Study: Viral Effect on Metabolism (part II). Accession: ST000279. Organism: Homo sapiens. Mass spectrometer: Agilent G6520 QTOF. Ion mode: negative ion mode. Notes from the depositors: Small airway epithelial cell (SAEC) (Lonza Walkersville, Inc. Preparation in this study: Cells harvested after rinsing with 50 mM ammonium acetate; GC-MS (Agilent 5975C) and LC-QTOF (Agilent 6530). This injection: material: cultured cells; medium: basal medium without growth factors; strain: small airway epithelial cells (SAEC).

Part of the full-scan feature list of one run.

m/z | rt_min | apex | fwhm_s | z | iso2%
450.978 | 10.67 | 5.2e3 | 33 | 1 | -
280.975 | 10.67 | 3.7e3 | 63 | - | -
410.988 | 10.69 | 9.6e3 | 44 | 1 | -
232.020 | 10.69 | 6.4e3 | 21 | - | -
387.025 | 10.69 | 6.2e3 | 39 | 1 | -
246.981 | 10.71 | 2.4e4 | 60 | 1 | -
328.983 | 10.71 | 1.7e4 | 49 | 1 | -
176.983 | 10.71 | 1.6e4 | 123 | - | -
142.020 | 10.71 | 8.6e3 | 83 | - | -
286.973 | 10.72 | 1.0e4 | 54 | - | -
368.975 | 10.72 | 8.2e3 | 46 | - | -
340.106 | 10.74 | 1.2e4 | 22 | - | -
392.936 | 10.74 | 4.3e3 | 41 | - | -
506.831 | 10.74 | 3.8e3 | 41 | - | -
294.903 | 10.76 | 1.2e4 | 57 | - | -
310.933 | 10.76 | 5.5e3 | 50 | - | -
204.970 | 10.77 | 1.0e4 | 63 | - | -
352.944 | 10.77 | 8.9e3 | 45 | - | -
334.895 | 10.77 | 6.9e3 | 50 | - | -
434.946 | 10.77 | 6.7e3 | 32 | - | -
263.012 | 10.77 | 5.3e3 | 58 | - | -
376.906 | 10.77 | 4.3e3 | 41 | - | -
270.942 | 10.79 | 9.7e3 | 56 | - | -
400.866 | 10.79 | 8.4e3 | 45 | - | -
198.965 | 10.81 | 5.7e3 | 102 | - | -
99.006 | 10.81 | 3.8e3 | 73 | - | -
164.978 | 10.87 | 3.6e3 | 62 | - | -
167.080 | 10.92 | 1.3e4 | 43 | - | -
227.101 | 10.94 | 3.8e4 | 45 | 1 | -
309.103 | 10.94 | 7.4e3 | 38 | - | -
415.067 | 10.94 | 5.2e3 | 29 | 1 | -
291.057 | 10.96 | 9.9e3 | 36 | - | -
357.169 | 10.96 | 8.3e3 | 47 | - | -
251.062 | 10.96 | 7.7e3 | 42 | - | -
502.983 | 10.96 | 4.9e3 | 34 | 1 | -
349.095 | 10.96 | 4.5e3 | 38 | - | -
568.954 | 10.96 | 4.5e3 | 28 | 1 | -
439.028 | 10.96 | 3.6e3 | 40 | - | -
145.098 | 10.97 | 1.5e5 | 46 | 1 | 1
267.093 | 10.97 | 1.1e4 | 40 | 1 | -
357.026 | 10.97 | 1.0e4 | 34 | - | -
333.065 | 10.97 | 8.2e3 | 36 | 1 | -
397.019 | 10.97 | 6.5e3 | 35 | - | -
353.177 | 10.97 | 3.9e3 | 19 | 1 | -
313.185 | 10.99 | 1.6e4 | 17 | 1 | -
203.056 | 10.99 | 5.8e3 | 39 | - | -
285.047 | 10.99 | 4.3e3 | 115 | - | -
419.149 | 10.99 | 4.0e3 | 16 | - | -
185.091 | 11.01 | 1.3e4 | 44 | 1 | -
462.989 | 11.01 | 7.0e3 | 36 | 1 | -
263.067 | 11.01 | 5.5e3 | 57 | - | -
373.056 | 11.02 | 4.8e3 | 38 | 1 | -
188.939 | 11.12 | 2.4e4 | 72 | - | -
122.968 | 11.14 | 6.2e3 | 67 | - | -
228.931 | 11.17 | 8.1e3 | 61 | - | -
177.039 | 11.34 | 5.1e3 | 178 | - | -
262.954 | 11.82 | 3.9e3 | 70 | - | -
135.030 | 11.87 | 4.7e3 | 17 | - | -
208.071 | 12.09 | 5.5e3 | 191 | - | -
245.044 | 12.16 | 6.3e3 | 12 | - | -
156.990 | 12.19 | 5.2e3 | 55 | - | -
195.051 | 12.37 | 1.2e4 | 15 | - | -
151.026 | 12.39 | 1.4e4 | 24 | - | -
172.958 | 12.41 | 1.2e4 | 126 | - | -
487.282 | 12.44 | 4.4e3 | 83 | - | -
247.043 | 12.46 | 1.0e4 | 133 | - | -
249.034 | 12.52 | 4.9e3 | 79 | - | -
116.964 | 12.54 | 5.5e3 | 152 | - | -
310.877 | 12.61 | 4.6e3 | 33 | - | -
204.913 | 12.62 | 1.6e4 | 33 | - | -
249.029 | 12.62 | 4.4e3 | 31 | - | -
416.268 | 12.66 | 4.9e3 | 121 | - | -
220.887 | 12.67 | 5.4e3 | 33 | - | -
244.905 | 12.69 | 4.2e3 | 34 | - | -
333.060 | 12.72 | 3.6e3 | 11 | - | -
138.942 | 12.89 | 8.4e3 | 35 | - | -
459.309 | 12.91 | 3.6e3 | 87 | - | -
233.046 | 12.96 | 5.3e3 | 37 | 1 | -
122.967 | 12.97 | 1.1e4 | 34 | - | -
434.296 | 12.97 | 4.3e3 | 72 | - | -
154.012 | 13.04 | 6.6e3 | 8 | - | -
132.030 | 13.06 | 1.3e4 | 11 | 1 | -
289.965 | 13.09 | 5.2e3 | 17 | - | -
273.991 | 13.09 | 5.0e3 | 18 | - | -
301.065 | 13.11 | 3.9e3 | 9 | - | -
982.994 | 13.14 | 3.6e4 | 4 | 1 | -
966.997 | 13.14 | 1.9e4 | 4 | 1 | -
375.018 | 13.14 | 1.5e4 | 11 | - | -
1033.988 | 13.14 | 1.4e4 | 4 | 1 | -
955.972 | 13.14 | 8.4e3 | 4 | 1 | -
1040.037 | 13.14 | 7.3e3 | 4 | 1 | -
996.011 | 13.14 | 7.1e3 | 4 | 1 | -
1176.234 | 13.14 | 7.0e3 | 4 | 1 | -
315.080 | 13.16 | 9.2e4 | 10 | 1 | -
337.062 | 13.16 | 3.6e4 | 10 | 1 | -
331.054 | 13.16 | 2.5e4 | 10 | 1 | 11
184.001 | 13.16 | 2.1e4 | 15 | 1 | -
353.036 | 13.16 | 2.0e4 | 10 | 1 | 11
544.051 | 13.16 | 6.1e3 | 9 | 1 | 16
390.991 | 13.16 | 4.2e3 | 12 | 1 | 21
146.046 | 13.17 | 6.0e5 | 12 | 1 | 1
168.028 | 13.17 | 8.2e4 | 14 | 1 | 1
128.035 | 13.17 | 6.2e4 | 12 | 1 | -
359.044 | 13.17 | 1.6e4 | 12 | 1 | -
102.056 | 13.17 | 6.7e3 | 12 | 1 | -
223.994 | 13.17 | 6.1e3 | 17 | - | -
528.077 | 13.17 | 5.1e3 | 10 | 1 | -
522.069 | 13.17 | 3.6e3 | 10 | 1 | 13
831.135 | 13.19 | 6.0e3 | 9 | 1 | 11
662.100 | 13.22 | 1.6e4 | 12 | 1 | 7
208.020 | 13.22 | 1.0e4 | 17 | - | -
562.033 | 13.22 | 5.0e3 | 15 | 1 | -
540.052 | 13.24 | 2.0e4 | 12 | 1 | 5
122.968 | 13.42 | 1.2e4 | 87 | - | -
237.091 | 13.49 | 1.4e4 | 31 | 1 | -
188.939 | 13.59 | 9.9e3 | 83 | - | -
247.050 | 13.72 | 6.3e3 | 45 | 1 | -
459.310 | 13.89 | 3.9e3 | 101 | - | -
249.027 | 13.91 | 3.7e3 | 40 | - | -
138.941 | 13.92 | 8.7e3 | 100 | - | -
390.253 | 13.94 | 4.3e3 | 100 | - | -
233.046 | 13.96 | 5.8e3 | 100 | - | -
275.120 | 13.97 | 3.8e3 | 9 | - | -
204.913 | 13.99 | 1.0e4 | 82 | - | -
487.282 | 14.01 | 3.9e3 | 101 | - | -
247.050 | 14.02 | 6.0e3 | 57 | - | -
416.268 | 14.02 | 5.9e3 | 100 | 1 | -
274.103 | 14.04 | 5.2e3 | 12 | - | -
220.887 | 14.04 | 4.4e3 | 80 | - | -
581.368 | 14.11 | 5.6e3 | 103 | - | -
176.045 | 14.22 | 1.3e4 | 102 | - | -
433.295 | 14.36 | 1.6e4 | 101 | - | -
447.273 | 14.36 | 4.1e3 | 101 | - | -
208.071 | 14.37 | 5.1e3 | 98 | - | -
253.021 | 14.44 | 5.0e3 | 99 | - | -
175.043 | 14.47 | 9.5e4 | 101 | - | -
407.279 | 14.47 | 9.1e3 | 102 | - | -
275.220 | 14.49 | 5.4e3 | 99 | - | -
434.296 | 14.51 | 5.1e3 | 100 | - | -
154.947 | 14.56 | 1.0e4 | 96 | - | -
249.026 | 14.56 | 3.7e3 | 38 | - | -
350.039 | 14.72 | 1.4e4 | 15 | 1 | -
657.123 | 14.72 | 5.8e3 | 12 | 1 | 17
143.046 | 14.72 | 5.4e3 | 14 | - | -
128.035 | 14.72 | 4.2e3 | 14 | - | -
387.996 | 14.72 | 4.2e3 | 17 | - | -
673.097 | 14.72 | 4.1e3 | 10 | - | -
306.076 | 14.74 | 4.7e5 | 13 | 1 | 6
328.058 | 14.74 | 6.5e4 | 15 | 1 | 7
344.032 | 14.74 | 2.3e4 | 15 | 1 | 14
272.088 | 14.74 | 1.9e4 | 14 | 1 | -
635.141 | 14.74 | 1.4e4 | 10 | 1 | 15
651.115 | 14.74 | 4.7e3 | 10 | 1 | 24
372.021 | 14.74 | 3.8e3 | 16 | 1 | -
366.014 | 14.76 | 9.4e3 | 17 | - | -
177.042 | 14.84 | 5.6e3 | 101 | - | -
165.019 | 14.87 | 7.4e3 | 20 | - | -
175.053 | 14.99 | 9.3e4 | 6 | - | -
172.046 | 14.99 | 3.3e4 | 6 | 2 | -
367.079 | 14.99 | 1.3e4 | 5 | - | -
122.976 | 14.99 | 8.2e3 | 6 | - | -
138.950 | 14.99 | 6.4e3 | 6 | - | -
253.035 | 14.99 | 4.9e3 | 5 | - | -
345.097 | 15.01 | 3.4e4 | 5 | 1 | 13
433.316 | 15.01 | 1.6e4 | 5 | - | -
119.026 | 15.01 | 6.9e3 | 5 | - | -
188.950 | 15.01 | 5.5e3 | 5 | - | -
173.045 | 15.01 | 4.6e3 | 5 | - | -
247.067 | 15.02 | 5.1e3 | 5 | - | -
154.957 | 15.04 | 1.1e4 | 6 | - | -
121.037 | 15.04 | 9.7e3 | 6 | 1 | -
982.993 | 15.07 | 4.0e4 | 3 | 1 | -
966.997 | 15.07 | 2.5e4 | 3 | 1 | -
1033.988 | 15.07 | 2.3e4 | 3 | - | -
1040.036 | 15.07 | 9.2e3 | 3 | - | -
955.973 | 15.07 | 8.8e3 | 3 | - | -
996.010 | 15.07 | 8.4e3 | 3 | - | -
1176.235 | 15.07 | 8.0e3 | 3 | - | -
307.078 | 15.09 | 4.6e3 | 13 | - | -
248.973 | 15.12 | 8.5e3 | 62 | - | -
247.052 | 15.12 | 5.3e3 | 29 | - | -
416.269 | 15.12 | 5.1e3 | 46 | - | -
138.942 | 15.14 | 6.9e3 | 199 | - | -
338.084 | 15.19 | 1.2e4 | 9 | 1 | 12
260.108 | 15.19 | 4.5e3 | 11 | - | -
285.046 | 15.24 | 4.4e3 | 21 | - | -
204.913 | 15.26 | 5.9e3 | 48 | - | -
253.020 | 15.31 | 4.9e3 | 29 | - | -
329.030 | 15.34 | 1.2e4 | 12 | 1 | -
285.046 | 15.36 | 3.9e3 | 35 | - | -
188.056 | 15.41 | 1.8e4 | 10 | 1 | 4
174.045 | 15.42 | 7.8e3 | 8 | - | -
218.067 | 15.44 | 4.6e3 | 11 | 1 | -
161.045 | 15.49 | 1.7e4 | 9 | 1 | -
147.030 | 15.52 | 1.3e4 | 11 | - | -
353.048 | 15.52 | 9.2e3 | 14 | 1 | -
238.978 | 15.52 | 5.0e3 | 15 | - | -
129.020 | 15.52 | 3.9e3 | 9 | - | -
133.014 | 15.61 | 8.4e4 | 10 | 1 | 1
115.004 | 15.61 | 1.9e4 | 10 | 1 | -
71.014 | 15.62 | 3.8e3 | 10 | - | -
112.040 | 15.66 | 8.4e3 | 10 | 1 | -
188.979 | 15.67 | 6.5e3 | 15 | - | -
247.055 | 15.74 | 4.1e3 | 35 | 1 | -
229.012 | 15.76 | 7.4e3 | 12 | 1 | -
628.055 | 15.76 | 6.3e3 | 10 | 1 | -
606.072 | 15.77 | 2.5e4 | 11 | 1 | 6
171.007 | 15.79 | 7.8e3 | 10 | - | -
289.033 | 15.81 | 6.1e3 | 13 | 1 | 19
259.022 | 15.84 | 7.8e3 | 17 | - | -
265.042 | 15.86 | 3.7e4 | 12 | - | -
96.970 | 15.86 | 4.6e3 | 14 | - | -
565.046 | 15.91 | 3.2e4 | 11 | 1 | 6
587.028 | 15.91 | 6.3e3 | 12 | 1 | -
78.960 | 15.91 | 3.8e3 | 11 | - | -
118.943 | 15.94 | 4.1e3 | 9 | - | -
322.044 | 15.99 | 1.2e4 | 10 | 1 | -
425.080 | 16.01 | 9.5e3 | 11 | 1 | 12
664.117 | 16.01 | 4.4e3 | 10 | 1 | -
323.028 | 16.17 | 1.4e4 | 12 | 1 | -
368.036 | 16.21 | 1.9e4 | 12 | 1 | -
384.010 | 16.21 | 7.0e3 | 11 | 1 | 12
346.055 | 16.22 | 1.4e5 | 11 | 1 | 2
693.117 | 16.22 | 5.0e3 | 9 | 1 | -
134.047 | 16.22 | 3.6e3 | 11 | - | -
534.063 | 16.27 | 3.6e3 | 9 | 1 | -
77.040 | 16.31 | 4.5e4 | 17 | 1 | -
187.001 | 16.31 | 2.0e4 | 14 | - | -
143.011 | 16.31 | 5.0e3 | 13 | - | -
165.020 | 16.32 | 7.9e5 | 17 | 1 | 1
121.030 | 16.32 | 6.8e5 | 17 | 1 | 1
353.027 | 16.32 | 1.7e4 | 10 | 1 | 6
202.975 | 16.32 | 6.0e3 | 13 | 1 | 15
188.940 | 16.46 | 4.0e3 | 120 | - | -
174.949 | 16.71 | 6.8e3 | 23 | 1 | -
78.960 | 16.74 | 4.3e3 | 17 | - | -
611.142 | 16.84 | 1.6e4 | 11 | 1 | 15
633.124 | 16.86 | 4.1e3 | 13 | 1 | 20
317.057 | 16.86 | 3.6e3 | 10 | 1 | -
384.031 | 17.06 | 4.0e3 | 12 | 1 | -
362.050 | 17.09 | 2.0e4 | 11 | 1 | -
247.055 | 17.27 | 4.9e3 | 174 | - | -
581.368 | 17.64 | 6.1e3 | 410 | - | -
390.253 | 17.64 | 4.1e3 | 439 | - | -
434.297 | 17.66 | 5.9e3 | 446 | - | -
197.040 | 17.82 | 4.5e4 | 11 | - | -
116.026 | 17.82 | 6.3e3 | 10 | - | -
191.020 | 17.84 | 1.6e4 | 12 | - | -
447.273 | 17.87 | 4.0e3 | 425 | - | -
579.026 | 17.97 | 1.3e4 | 11 | 1 | 6
402.010 | 18.34 | 5.4e3 | 11 | 1 | -
402.993 | 18.64 | 7.9e3 | 12 | 1 | 6
426.021 | 18.74 | 7.0e4 | 11 | 1 | 3
448.002 | 18.74 | 1.1e4 | 12 | 1 | 5
441.040 | 18.74 | 1.0e4 | 11 | - | -
463.977 | 18.74 | 3.9e3 | 13 | 1 | -
320.062 | 19.25 | 2.6e4 | 10 | 1 | 4
342.043 | 19.25 | 7.1e3 | 10 | 1 | -
302.051 | 19.27 | 1.6e4 | 10 | 1 | -
338.989 | 19.37 | 1.3e4 | 11 | 1 | -
442.015 | 19.54 | 1.5e4 | 12 | 1 | 5
408.281 | 19.70 | 4.1e3 | 340 | - | -
505.987 | 20.34 | 2.3e4 | 14 | 1 | 4
527.964 | 20.34 | 7.0e3 | 14 | 1 | 10
982.995 | 20.49 | 3.2e4 | 4 | 1 | -
1033.988 | 20.49 | 1.4e4 | 4 | 1 | -
1040.037 | 20.49 | 9.4e3 | 4 | 1 | -
1176.237 | 20.49 | 7.7e3 | 4 | 1 | -
955.972 | 20.49 | 7.2e3 | 4 | - | -
996.009 | 20.49 | 6.3e3 | 4 | 1 | -
521.981 | 21.17 | 5.6e3 | 13 | 1 | 6
156.949 | 22.70 | 3.6e3 | 12 | - | -
116.962 | 22.85 | 5.2e3 | 501 | - | -
335.901 | 24.19 | 4.4e3 | 263 | - | -
982.994 | 24.24 | 2.9e4 | 4 | 1 | -
1040.038 | 24.24 | 1.1e4 | 4 | 1 | -
1033.987 | 24.24 | 1.0e4 | 4 | 1 | -
955.973 | 24.24 | 7.4e3 | 5 | 1 | 29
996.011 | 24.24 | 6.0e3 | 4 | 1 | -
1176.236 | 24.24 | 5.7e3 | 4 | 1 | -
968.000 | 24.24 | 4.0e3 | 6 | 1 | -
336.898 | 24.25 | 1.6e4 | 268 | - | -
208.934 | 24.39 | 3.9e3 | 265 | - | -
258.921 | 24.60 | 9.4e3 | 346 | - | -
337.898 | 24.67 | 4.0e3 | 255 | - | -
210.920 | 24.87 | 3.7e3 | 268 | - | -
396.864 | 25.14 | 7.1e3 | 241 | - | -
194.939 | 25.14 | 6.9e3 | 396 | - | -
474.841 | 25.29 | 4.0e3 | 216 | - | -
233.924 | 25.65 | 3.9e3 | 269 | - | -
310.901 | 25.92 | 5.5e3 | 235 | - | -
210.918 | 25.92 | 3.8e3 | 5 | - | -
232.924 | 25.99 | 2.3e4 | 319 | - | -
247.056 | 25.99 | 4.4e3 | 403 | - | -
234.923 | 26.19 | 3.8e3 | 71 | - | -
286.912 | 26.34 | 4.5e3 | 269 | - | -
292.891 | 26.42 | 1.1e4 | 237 | - | -
156.947 | 26.54 | 5.8e3 | 321 | - | -
173.958 | 26.55 | 1.0e4 | 348 | - | -
174.956 | 26.55 | 8.9e3 | 337 | - | -
155.947 | 26.55 | 7.3e3 | 303 | - | -
247.050 | 26.57 | 4.3e3 | 15 | - | -
172.958 | 26.59 | 9.5e4 | 361 | - | -
154.947 | 26.60 | 5.9e4 | 359 | - | -
136.937 | 26.69 | 1.6e4 | 357 | - | -
449.290 | 26.77 | 6.1e3 | 52 | - | -
315.254 | 26.77 | 4.9e3 | 10 | 1 | -
476.335 | 26.79 | 5.7e3 | 51 | - | -
271.031 | 26.79 | 4.8e3 | 113 | - | -
459.310 | 26.80 | 5.6e3 | 56 | - | -
230.989 | 26.80 | 4.9e3 | 232 | - | -
582.370 | 26.80 | 4.6e3 | 52 | - | -
275.220 | 26.82 | 2.2e4 | 41 | 1 | -
390.254 | 26.82 | 8.2e3 | 49 | - | -
416.269 | 26.82 | 6.5e3 | 89 | 1 | -
435.285 | 26.82 | 6.2e3 | 48 | - | -
447.275 | 26.82 | 5.3e3 | 64 | - | -
609.351 | 26.82 | 4.5e3 | 45 | - | -
318.262 | 26.82 | 3.6e3 | 38 | - | -
433.296 | 26.84 | 3.8e4 | 47 | 1 | -
473.282 | 26.84 | 4.5e3 | 59 | 1 | -
463.295 | 26.84 | 3.6e3 | 59 | - | -
280.983 | 26.85 | 8.0e3 | 20 | - | -
607.383 | 26.85 | 5.3e3 | 128 | - | -
450.313 | 26.87 | 3.8e3 | 38 | - | -
407.280 | 26.89 | 2.4e4 | 44 | 1 | -
591.335 | 26.89 | 4.6e3 | 52 | 1 | -
253.069 | 26.89 | 3.6e3 | 6 | - | -
330.984 | 26.90 | 8.8e3 | 14 | - | -
235.182 | 26.90 | 6.3e3 | 40 | - | -
394.974 | 26.90 | 4.9e3 | 15 | - | -
461.295 | 26.90 | 4.6e3 | 29 | - | -
599.378 | 26.90 | 3.8e3 | 48 | 1 | -
380.976 | 26.92 | 5.9e3 | 11 | - | -
444.972 | 26.94 | 3.9e3 | 9 | - | -
430.973 | 26.95 | 3.7e3 | 10 | - | -
174.060 | 26.95 | 3.7e3 | 183 | - | -
265.149 | 26.99 | 2.8e4 | 11 | 1 | 6
581.368 | 26.99 | 1.1e4 | 64 | - | -
281.249 | 27.00 | 9.2e3 | 11 | 1 | -
247.054 | 27.00 | 4.5e3 | 31 | - | -
293.179 | 27.05 | 1.1e4 | 8 | 1 | -
253.021 | 27.05 | 9.6e3 | 186 | - | -
248.973 | 27.09 | 7.9e4 | 27 | - | -
249.026 | 27.84 | 5.2e3 | 44 | - | -
249.024 | 28.37 | 5.5e3 | 15 | - | -
249.027 | 28.60 | 5.8e3 | 14 | - | -
249.027 | 29.02 | 6.2e3 | 27 | - | -
1033.988 | 30.60 | 1.5e4 | 8 | 1 | -
983.993 | 30.60 | 8.9e3 | 7 | 1 | -
955.971 | 30.62 | 9.9e3 | 7 | 1 | 30
230.989 | 31.49 | 3.6e3 | 8 | - | -
249.027 | 31.72 | 7.4e3 | 135 | - | -
249.025 | 32.82 | 7.4e3 | 6 | - | -
249.028 | 33.19 | 7.0e3 | 68 | - | -
230.989 | 34.05 | 3.7e3 | 13 | - | -
982.992 | 34.07 | 7.9e4 | 4 | 1 | 3
955.970 | 34.07 | 1.3e4 | 4 | 1 | 38
1176.234 | 34.07 | 1.1e4 | 4 | 1 | -
